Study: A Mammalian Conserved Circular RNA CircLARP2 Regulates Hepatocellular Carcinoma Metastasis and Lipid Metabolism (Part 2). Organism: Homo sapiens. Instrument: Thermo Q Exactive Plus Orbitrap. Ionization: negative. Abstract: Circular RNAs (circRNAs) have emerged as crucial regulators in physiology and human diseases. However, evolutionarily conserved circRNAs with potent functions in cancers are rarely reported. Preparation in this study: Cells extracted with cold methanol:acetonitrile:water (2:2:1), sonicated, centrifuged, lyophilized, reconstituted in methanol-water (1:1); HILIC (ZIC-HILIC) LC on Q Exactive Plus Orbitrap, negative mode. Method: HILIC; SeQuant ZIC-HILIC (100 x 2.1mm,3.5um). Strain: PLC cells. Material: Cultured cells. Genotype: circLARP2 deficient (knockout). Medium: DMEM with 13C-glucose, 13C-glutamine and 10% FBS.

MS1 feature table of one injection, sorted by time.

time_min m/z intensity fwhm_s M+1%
3.54 257.856 1.9e5 88 -
3.54 309.171 1.4e5 2 -
3.55 393.228 1.4e5 2 -
3.56 431.220 6.7e5 2 27
3.56 791.554 2.1e5 57 -
3.56 187.134 2.8e5 2 -
3.58 224.093 3.5e5 2 -
3.58 118.927 4.9e5 6 -
3.61 138.890 1.5e5 94 -
3.61 431.265 1.4e5 3 -
3.62 342.855 2.6e5 31 -
3.63 741.057 8.1e5 2 50
3.63 840.982 1.5e5 2 49
3.64 855.034 4.7e5 2 54
3.68 249.149 2.3e5 2 -
3.69 340.859 3.4e5 31 -
3.69 459.203 5.8e5 2 28
3.69 118.927 4.6e5 1 -
3.71 160.935 7.6e5 118 -
3.71 300.124 5.0e5 2 15
3.72 148.919 5.1e5 164 -
3.72 566.188 8.4e5 2 39
3.72 594.220 4.9e5 2 41
3.72 384.267 3.4e5 2 24
3.73 476.834 1.5e5 31 -
3.73 478.830 1.4e5 25 -
3.74 118.927 5.1e5 3 -
3.77 286.239 4.5e5 2 19
3.79 387.286 1.4e5 2 -
3.79 118.927 5.3e5 4 -
3.79 118.900 1.5e5 4 -
3.79 150.889 1.5e5 3 -
3.80 334.091 2.7e5 2 -
3.80 356.073 2.3e5 2 -
3.80 288.085 2.1e5 2 -
3.81 327.196 3.1e5 2 23
3.81 339.911 1.5e5 129 -
3.82 422.816 1.7e5 69 -
3.82 459.203 2.4e5 2 28
3.85 118.927 5.2e5 3 -
3.85 126.930 1.5e5 27 -
3.86 257.049 3.0e5 2 -
3.86 369.056 1.4e5 6 -
3.87 270.134 6.1e5 8 -
3.87 337.119 3.3e5 8 -
3.88 270.862 7.6e5 131 -
3.89 379.210 1.9e5 2 -
3.89 312.989 1.5e5 2 -
3.89 118.927 4.7e5 2 -
3.90 309.207 1.7e5 2 -
3.90 313.078 1.7e5 3 -
3.90 360.275 2.7e5 2 -
3.91 118.927 5.1e5 2 -
3.92 444.223 1.5e5 2 -
3.92 339.100 1.8e5 2 -
3.93 277.181 9.4e5 2 19
3.93 425.112 1.4e5 2 -
3.93 345.168 1.4e5 2 -
3.93 367.150 3.5e5 2 23
3.93 413.156 1.7e5 2 -
3.93 346.296 1.6e5 2 -
3.94 323.223 7.6e5 2 21
3.95 239.067 8.9e5 2 16
3.96 497.348 6.2e5 2 31
3.97 275.165 1.4e5 2 -
3.98 213.069 4.0e5 2 17
3.98 118.927 5.2e5 4 -
3.99 298.894 3.0e5 74 -
4.00 442.881 1.5e5 82 -
4.02 247.170 6.2e5 2 23
4.03 509.336 2.4e5 2 28
4.04 158.978 2.0e5 4 -
4.06 313.238 4.1e5 3 21
4.07 268.868 1.8e5 97 -
4.07 184.896 1.4e5 160 -
4.07 271.862 2.0e5 80 -
4.09 309.207 1.5e5 6 -
4.10 227.202 1.5e5 2 -
4.11 148.061 8.5e5 8 -
4.11 345.132 8.2e5 2 19
4.11 233.014 2.4e5 2 -
4.11 413.119 2.0e5 2 -
4.11 235.228 1.6e5 2 -
4.11 235.011 1.5e5 2 -
4.11 118.927 4.9e5 5 -
4.12 278.875 2.7e5 94 -
4.14 374.893 1.7e5 88 -
4.16 114.934 8.5e5 10 -
4.16 315.254 7.2e5 2 19
4.16 118.927 4.6e5 2 -
4.16 134.865 1.5e5 7 -
4.17 313.238 6.1e5 4 19
4.17 158.978 2.4e5 4 -
4.19 104.929 2.5e5 153 -
4.19 295.228 1.8e5 3 -
4.20 342.855 2.5e5 52 -
4.20 544.822 1.9e5 44 -
4.21 253.217 1.7e5 4 -
4.24 594.220 4.1e5 2 51
4.24 622.251 3.0e5 2 50
4.24 412.298 1.7e5 2 -
4.24 118.927 4.4e5 4 -
4.25 189.008 1.9e5 136 -
4.28 345.109 2.4e5 2 -
4.28 470.289 2.0e5 2 23
4.28 473.299 1.4e5 2 -
4.29 148.061 8.4e5 12 -
4.29 380.221 4.4e5 2 23
4.29 216.934 1.9e5 123 -
4.30 274.885 4.2e5 101 -
4.31 271.228 2.4e5 3 -
4.31 383.241 1.7e5 2 -
4.33 293.179 2.1e5 6 -
4.34 348.858 1.7e5 58 -
4.35 332.844 1.4e5 82 -
4.35 243.953 1.9e5 90 -
4.37 370.166 2.7e5 2 -
4.37 310.914 1.9e5 37 -
4.37 479.338 2.3e5 2 34
4.38 118.927 4.5e5 4 -
4.39 327.199 1.3e5 3 -
4.39 313.909 4.3e5 81 -
4.40 215.922 3.5e5 81 -
4.40 235.170 1.7e5 4 -
4.40 314.907 1.4e5 38 -
4.41 346.862 4.1e5 121 -
4.41 354.828 2.6e5 100 -
4.41 311.223 2.1e5 3 -
4.41 182.900 2.8e5 162 -
4.41 416.845 1.7e5 45 -
4.41 190.900 1.6e5 89 -
4.42 184.916 4.1e5 139 -
4.42 250.887 1.7e5 86 -
4.42 318.875 3.7e5 121 -
4.42 484.832 2.2e5 37 -
4.42 271.228 1.8e5 2 -
4.43 148.061 8.4e5 20 -
4.43 296.231 1.7e5 5 -
4.44 550.825 2.2e5 81 -
4.44 293.212 9.4e5 2 16
4.44 118.927 4.1e5 4 -
4.46 295.228 8.6e5 5 -
4.46 429.301 1.9e5 2 -
4.46 414.192 1.4e5 2 -
4.46 374.327 3.6e5 2 28
4.47 314.270 2.1e5 2 -
4.47 168.921 1.5e5 30 -
4.48 148.939 2.9e5 131 -
4.48 160.977 2.0e5 112 -
4.49 223.841 5.4e5 104 -
4.49 460.853 1.8e5 25 -
4.49 271.228 1.6e5 2 -
4.49 165.041 3.1e5 2 -
4.49 456.846 1.5e5 45 -
4.50 293.212 3.2e5 2 -
4.50 417.286 3.1e5 2 31
4.51 134.894 7.7e5 11 -
4.51 498.263 2.3e5 2 -
4.51 234.150 2.1e5 2 -
4.52 525.343 3.0e5 3 -
4.52 522.333 2.0e5 3 -
4.53 515.309 3.6e5 2 36
4.53 512.299 2.6e5 2 25
4.53 520.326 1.8e5 2 -
4.53 523.336 3.2e5 3 51
4.53 521.330 2.2e5 3 -
4.53 527.350 1.6e5 2 -
4.54 386.862 4.8e5 110 -
4.54 618.812 1.6e5 30 -
4.54 310.931 3.3e5 106 -
4.54 421.260 2.4e5 2 27
4.54 269.212 1.8e5 4 -
4.55 342.872 4.9e5 102 -
4.56 414.850 3.8e5 112 -
4.57 534.861 2.3e5 25 -
4.57 340.940 3.5e5 45 -
4.57 220.846 2.4e5 81 -
4.58 158.978 2.4e5 6 -
4.59 159.939 2.0e5 19 -
4.59 454.850 2.0e5 68 -
4.59 590.826 1.6e5 32 -
4.59 194.924 8.8e5 139 -
4.59 398.886 8.6e5 91 -
4.59 532.866 5.7e5 34 13
4.59 600.854 4.5e5 26 -
4.59 118.927 4.5e5 3 -
4.59 466.873 3.4e5 30 -
4.59 132.923 2.6e5 121 -
4.59 578.871 2.3e5 21 -
4.59 446.906 2.1e5 30 -
4.59 736.829 1.9e5 22 -
4.59 514.893 1.7e5 23 -
4.59 476.834 1.6e5 15 -
4.60 131.944 8.9e5 124 -
4.60 464.878 8.7e5 56 -
4.60 114.934 8.2e5 40 -
4.60 242.943 6.4e5 117 -
4.60 378.918 3.6e5 59 -
4.60 388.858 3.2e5 98 -
4.60 668.842 2.9e5 25 -
